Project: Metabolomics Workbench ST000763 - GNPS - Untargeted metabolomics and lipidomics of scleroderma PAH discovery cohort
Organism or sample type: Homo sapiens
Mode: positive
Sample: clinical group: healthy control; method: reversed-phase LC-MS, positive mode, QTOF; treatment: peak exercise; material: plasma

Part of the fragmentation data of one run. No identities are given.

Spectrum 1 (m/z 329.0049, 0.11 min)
80.9767[44]
98.9849[917]
100.1107[85]
162.9271[73]
174.9895[313]
176.9879[207]
250.9870[43]
251.0030[142]
252.9967[377]
270.1414[60]
286.0795[52]
314.0584[42]
329.0041[999]

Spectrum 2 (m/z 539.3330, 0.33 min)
59.0601[886]
59.0822[204]
88.1089[149]
147.0528[64]
184.0653[144]
223.0548[79]
281.0311[44]
282.0321[134]
283.0334[45]
283.0434[134]
286.0479[45]
298.0553[183]
334.1019[145]
338.0294[146]
338.0865[146]
342.1274[245]
479.1572[58]
479.1783[377]
503.0982[267]
504.2279[357]
506.0782[238]
521.1594[272]
521.2131[121]
522.0938[999]
522.1499[636]
522.2426[575]
530.7602[183]
537.5842[61]

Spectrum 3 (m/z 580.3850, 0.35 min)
100.1126[149]
175.0941[10]
299.1027[11]
331.1263[15]
341.1095[22]
342.1138[26]
343.1232[26]
358.1418[29]
359.1402[14]
387.1455[17]
387.2394[11]
413.1667[16]
428.1476[11]
429.1628[24]
444.1703[15]
462.1794[24]
493.2111[28]
527.1971[17]
545.2438[12]
545.2959[13]
562.2077[33]
562.2476[13]
562.2813[11]
563.2179[92]
563.2692[19]
563.2986[10]
563.3351[16]
580.3829[999]

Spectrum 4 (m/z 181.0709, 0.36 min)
55.0309[55]
67.0270[150]
69.0420[80]
69.0744[92]
83.0550[129]
98.9167[417]
98.9744[150]
108.0536[176]
109.0351[58]
110.0666[214]
120.9627[725]
122.0548[196]
123.0363[93]
124.0453[532]
135.0594[181]
137.0785[189]
138.0610[999]
163.0558[393]

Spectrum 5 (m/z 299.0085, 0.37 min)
135.0025[999]
135.0803[52]
165.0738[64]
187.0015[57]
195.0960[44]
211.1236[41]
217.0063[58]
217.0811[97]
225.0997[45]
239.1252[48]
255.1426[61]
271.1460[92]
284.1144[40]
299.0074[475]

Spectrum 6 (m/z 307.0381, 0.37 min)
112.8967[48]
166.9498[68]
225.0363[999]
263.0574[43]

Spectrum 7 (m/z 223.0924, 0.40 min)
93.0300[45]
135.0385[40]
139.0329[93]
149.0164[233]
153.0454[53]
163.0702[98]
181.0773[999]

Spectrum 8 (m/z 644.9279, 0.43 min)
160.9004[56]
176.8747[88]
218.9383[218]
284.9738[261]
300.9467[396]
316.9163[118]
319.0967[999]
347.0765[521]
354.7986[166]
359.0797[279]
365.0066[127]
365.0295[84]
409.1557[484]
425.1366[827]
442.8033[186]
464.9460[143]
480.9184[291]
481.0159[194]
497.0268[197]
502.8698[50]
522.8619[151]
546.9684[362]
582.7855[53]
582.9933[160]
584.8607[107]
600.9855[217]
617.1772[165]
644.9282[467]

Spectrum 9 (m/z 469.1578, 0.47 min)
83.0642[13]
100.1137[18]
285.0821[10]
335.2158[11]
348.8578[14]
349.0252[11]
349.1346[18]
396.1001[15]
409.1595[219]
410.1582[15]
416.3109[12]
450.9887[12]
452.1682[127]
469.1593[999]

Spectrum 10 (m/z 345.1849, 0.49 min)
88.0745[23]
100.1145[24]
153.0689[57]
176.0002[33]
180.9753[25]
181.0109[98]
216.0318[55]
229.1085[19]
251.0069[29]
262.9843[181]
285.1290[21]
301.0142[54]
327.1091[22]
328.0042[43]
328.0275[34]
328.0817[440]
328.1591[45]
345.1890[999]

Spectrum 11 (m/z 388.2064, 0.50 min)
105.0705[999]
106.0740[610]
121.0661[141]
122.0694[83]
129.0540[57]
281.1104[40]

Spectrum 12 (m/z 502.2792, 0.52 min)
88.0770[205]
88.1132[122]
119.0855[104]
135.0806[22]
281.1396[24]
415.2115[208]
502.2839[999]

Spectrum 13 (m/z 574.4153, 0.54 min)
133.0847[62]
159.1136[57]
160.0956[43]
160.1144[50]
410.1572[34]
453.1599[40]
454.1604[229]
459.2810[137]
513.1713[55]
513.2036[43]
514.1833[823]
539.2980[35]
557.3751[40]
557.3906[35]
557.4105[80]
574.4158[999]

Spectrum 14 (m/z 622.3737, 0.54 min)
203.1339[27]
208.0983[22]
208.1401[85]
208.1646[46]
219.1722[536]
387.1843[189]
404.1902[61]
415.2130[54]
437.1936[161]
454.1729[32]
562.1661[27]
622.3737[999]

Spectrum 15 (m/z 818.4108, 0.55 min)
119.0854[111]
281.1385[57]
387.1800[266]
404.2061[151]
415.2112[999]
432.2378[448]
818.4117[234]

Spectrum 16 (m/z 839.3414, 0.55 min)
425.1352[276]
453.1666[999]
839.3381[167]

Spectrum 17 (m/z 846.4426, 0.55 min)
119.0857[138]
135.0807[60]
281.1383[126]
295.1178[42]
397.2007[44]
415.2099[999]
432.2361[460]
846.4376[167]

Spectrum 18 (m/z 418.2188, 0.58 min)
118.0736[19]
119.0861[462]
120.0895[422]
121.0908[131]
122.0963[26]
135.0816[42]
136.0829[24]
137.0863[26]
249.1174[19]
283.1378[33]
383.2188[50]
400.2292[20]
418.2202[999]

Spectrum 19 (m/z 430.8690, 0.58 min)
119.0827[176]
120.0889[75]
133.0644[999]
135.0809[40]
147.0583[63]
151.0776[42]
173.0986[45]
279.1214[325]
297.1347[995]
297.1635[89]
413.2004[315]
414.1744[105]
414.2088[105]
415.1875[140]
415.2192[577]

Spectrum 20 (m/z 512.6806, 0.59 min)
89.0560[43]
97.0792[322]
98.0966[153]
119.0883[160]
133.0849[195]
135.0825[52]
165.0907[87]
177.1110[150]
184.0641[92]
184.0789[92]
219.1796[67]
259.0564[145]
279.2359[113]
319.0821[201]
327.2003[999]
415.2067[482]
453.1558[480]
453.1798[384]
477.3549[246]
477.3657[148]
495.3764[50]
495.3922[100]

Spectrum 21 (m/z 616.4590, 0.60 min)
89.0605[41]
117.0905[23]
133.0815[41]
177.1135[19]
195.1287[15]
200.2375[62]
201.1293[25]
201.2421[27]
202.0922[15]
202.1251[113]
202.1564[15]
202.2152[44]
221.1347[31]
233.1756[16]
239.1500[22]
281.1431[35]
283.1723[27]
283.1850[12]
371.2196[30]
415.2260[21]
415.2559[249]
437.2065[37]
556.2242[33]
581.4390[42]
598.2555[17]
599.4134[17]
599.4366[155]
616.4630[999]

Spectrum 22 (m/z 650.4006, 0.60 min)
119.0840[54]
219.1740[727]
415.2104[228]
432.2389[52]
437.1936[67]
650.4040[999]

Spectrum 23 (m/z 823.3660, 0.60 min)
409.1623[213]
437.1929[999]
823.3679[282]

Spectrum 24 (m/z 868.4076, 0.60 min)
453.1672[999]
454.1717[991]

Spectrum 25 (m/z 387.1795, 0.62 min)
105.0703[589]
119.0490[25]
121.0649[101]
175.0152[102]
267.1223[43]
275.0684[29]
331.1304[289]
387.1837[999]

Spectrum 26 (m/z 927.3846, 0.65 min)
453.1586[73]
513.1793[999]
867.3610[180]
927.3817[472]

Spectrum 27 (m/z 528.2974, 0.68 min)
100.1119[207]
114.0916[184]
119.0844[475]
135.0800[142]
206.0167[52]
248.0214[125]
260.0071[178]
274.0356[59]
281.1340[101]
290.0364[47]
304.0450[49]
327.2012[157]
334.0587[111]
394.0836[178]
415.2109[999]
429.2261[142]
468.1358[820]
493.3721[120]
511.3804[79]

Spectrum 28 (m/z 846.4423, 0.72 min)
119.0857[119]
135.0804[49]
281.1382[114]
415.2097[999]
432.2364[369]
846.4384[131]

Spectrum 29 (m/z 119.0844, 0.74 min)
50.0202[23]
51.0251[31]
59.0525[20]
60.0454[16]
65.0407[102]
77.0405[172]
78.0476[61]
79.0561[33]
91.0558[356]
93.0721[18]
103.0555[74]
104.0620[90]
115.0558[91]
117.0691[92]
119.0863[999]

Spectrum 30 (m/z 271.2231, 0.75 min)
67.0525[60]
69.0771[55]
81.0799[71]
83.0880[135]
91.0562[151]
95.0871[161]
97.0219[59]
109.1028[62]
120.0891[188]
123.1186[66]
127.0872[67]
127.1076[97]
135.1199[323]
137.1279[124]
141.1286[188]
145.1087[72]
153.1136[74]
163.1499[101]
165.1263[102]
167.1095[77]
207.2062[86]
213.1209[58]
217.1947[429]
229.1172[120]
235.2051[588]
253.2142[999]
254.1451[158]
254.1844[263]

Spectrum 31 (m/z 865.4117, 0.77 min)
437.1929[166]
451.2087[999]
453.1677[62]
865.4141[288]

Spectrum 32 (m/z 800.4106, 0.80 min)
119.0860[103]
281.1384[61]
313.1218[136]
369.1835[595]
386.2104[287]
415.2096[999]
432.2378[238]
800.4097[252]

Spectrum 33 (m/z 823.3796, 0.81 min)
409.1729[284]
437.1932[999]
438.1974[54]
823.3771[474]

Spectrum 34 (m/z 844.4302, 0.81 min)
119.0851[134]
133.0657[54]
251.1287[48]
263.1282[114]
279.1218[272]
281.1395[68]
395.1866[85]
413.1947[776]
415.2123[999]
430.2185[256]
430.2559[110]
432.2368[224]
437.1943[66]
438.1931[44]
460.2729[87]
844.4240[336]

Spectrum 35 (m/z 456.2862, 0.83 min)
59.0629[239]
60.0831[44]
88.0772[557]
88.1133[999]
119.0855[158]
120.0930[65]
156.1376[126]
183.1407[80]
253.2170[47]
277.2162[74]
279.2310[137]
303.2356[77]
305.2432[124]
361.3140[42]
367.2971[85]
369.1823[99]
375.3255[164]
385.3120[265]
403.3173[363]
403.3381[129]
421.3302[553]
439.2275[93]
439.3324[567]

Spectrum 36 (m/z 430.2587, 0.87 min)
119.0872[62]
133.0645[984]
151.0750[39]
251.1293[604]
263.1275[124]
279.1202[330]
385.2049[132]
413.1982[635]
430.2605[999]

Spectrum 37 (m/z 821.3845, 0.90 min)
407.1805[944]
437.1922[999]
821.3827[401]

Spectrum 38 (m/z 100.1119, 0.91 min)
55.0577[999]
83.0875[693]
100.1142[552]

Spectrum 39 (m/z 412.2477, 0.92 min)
83.0890[69]
100.1124[796]
371.1626[57]
395.3011[80]
412.2505[999]

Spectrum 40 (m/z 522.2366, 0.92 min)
260.9939[58]
337.0233[120]
393.0852[443]
449.1486[999]
505.2151[97]
522.2423[175]

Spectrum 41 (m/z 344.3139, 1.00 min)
98.9841[99]
152.0612[43]
157.0983[41]
174.9921[124]
215.0252[80]
250.9999[107]
251.0471[57]
327.0088[204]
327.0791[999]
327.2007[56]
344.3165[207]

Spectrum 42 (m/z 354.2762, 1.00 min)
88.0769[82]
88.1138[999]
98.9855[76]
211.1095[45]
267.1718[126]
354.2753[499]

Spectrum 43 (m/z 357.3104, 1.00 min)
59.0637[999]
88.1133[217]
89.0792[52]
89.1152[41]
90.1222[93]
119.0894[48]
130.0735[87]
171.1032[57]
227.0484[251]
228.0500[157]
283.1132[110]
284.1126[446]
340.1758[587]
340.3513[40]
357.3096[886]

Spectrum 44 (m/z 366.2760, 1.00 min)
83.0871[122]
98.9854[268]
100.1135[999]
155.0467[112]
211.1098[139]
267.1718[341]
366.2766[790]

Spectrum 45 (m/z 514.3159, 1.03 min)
83.0874[24]
100.1135[253]
119.0859[115]
135.0807[26]
281.1395[22]
415.2119[223]
514.3160[999]

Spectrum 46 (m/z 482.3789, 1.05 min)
59.0619[51]
83.0870[71]
100.1132[866]
119.0851[57]
173.1341[61]
183.1145[76]
184.0734[738]
223.1725[76]
251.1513[59]
279.2286[271]
283.1740[268]
289.2164[62]
315.2417[64]
327.2063[56]
331.2680[68]
365.1567[50]
383.2958[51]
387.3220[187]
401.3444[138]
411.3279[365]
419.3491[72]
422.2310[180]
429.3381[577]
447.3454[976]
464.3124[67]
465.1849[65]
465.3574[999]
482.3748[245]

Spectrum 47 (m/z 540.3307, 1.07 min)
100.1144[73]
119.0858[43]
274.2747[688]
441.2285[74]
481.2325[113]
540.3264[999]

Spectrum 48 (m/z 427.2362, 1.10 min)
59.0632[247]
83.0892[18]
88.1195[25]
100.1108[54]
101.1145[47]
119.0859[112]
133.0583[12]
136.9303[47]
161.1256[34]
293.1359[34]
311.0704[24]
367.1387[64]
395.1838[40]
409.3071[54]
427.2345[999]

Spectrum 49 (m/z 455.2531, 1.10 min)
59.0637[444]
455.2531[999]

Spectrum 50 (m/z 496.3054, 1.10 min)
83.0870[32]
100.1132[526]
119.0850[41]
263.1270[235]
397.1985[364]
496.3059[999]

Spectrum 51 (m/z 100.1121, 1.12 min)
53.0417[47]
55.0577[999]
83.0877[714]
100.1145[636]
